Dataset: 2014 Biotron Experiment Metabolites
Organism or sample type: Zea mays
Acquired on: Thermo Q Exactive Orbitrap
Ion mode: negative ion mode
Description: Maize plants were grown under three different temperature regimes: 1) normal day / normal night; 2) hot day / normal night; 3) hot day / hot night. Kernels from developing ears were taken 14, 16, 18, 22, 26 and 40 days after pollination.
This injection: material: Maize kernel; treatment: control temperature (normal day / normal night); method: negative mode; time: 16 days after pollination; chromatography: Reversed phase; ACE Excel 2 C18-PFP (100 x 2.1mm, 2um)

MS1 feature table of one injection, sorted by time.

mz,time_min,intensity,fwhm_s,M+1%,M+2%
307.157,12.61,3.0e4,8,-,-
395.205,12.61,2.5e4,8,-,-
481.042,12.61,2.3e4,6,-,-
227.165,12.61,2.3e4,18,-,-
420.249,12.64,1.2e5,5,22,-
112.954,12.65,5.8e4,83,-,-
249.149,12.65,4.7e4,8,-,-
476.277,12.65,4.5e4,9,29,-
241.144,12.65,3.8e4,6,-,-
245.175,12.65,2.6e4,15,-,-
413.142,12.65,2.4e4,4,-,-
201.149,12.66,3.8e4,13,-,-
679.405,12.67,4.9e4,4,43,-
191.108,12.69,3.0e5,7,12,-
474.264,12.69,2.3e5,5,30,-
505.256,12.69,1.5e5,6,26,-
295.158,12.69,4.6e4,5,-,-
286.210,12.69,3.0e4,8,-,-
353.194,12.69,2.7e4,8,-,-
520.269,12.70,1.3e5,6,26,-
542.250,12.70,6.6e4,5,28,-
415.317,12.70,4.0e4,8,-,-
301.239,12.70,2.8e4,7,-,-
610.235,12.70,2.7e4,4,-,-
307.116,12.71,1.2e5,6,20,-
571.290,12.71,4.7e4,5,34,-
195.138,12.71,4.0e4,6,-,-
475.197,12.73,2.4e4,5,-,-
375.104,12.73,2.3e4,5,-,-
193.087,12.75,2.5e4,10,-,-
215.165,12.76,5.4e4,7,-,-
112.860,12.76,5.0e4,21,-,-
512.298,12.76,2.9e4,5,-,-
455.101,12.78,3.6e4,387,-,-
79.955,12.78,3.5e4,3,-,-
379.175,12.78,3.3e4,5,-,-
588.898,12.78,3.1e4,52,-,-
215.011,12.78,2.3e4,4,-,-
401.121,12.79,3.3e5,6,17,-
297.153,12.79,3.3e5,13,19,4
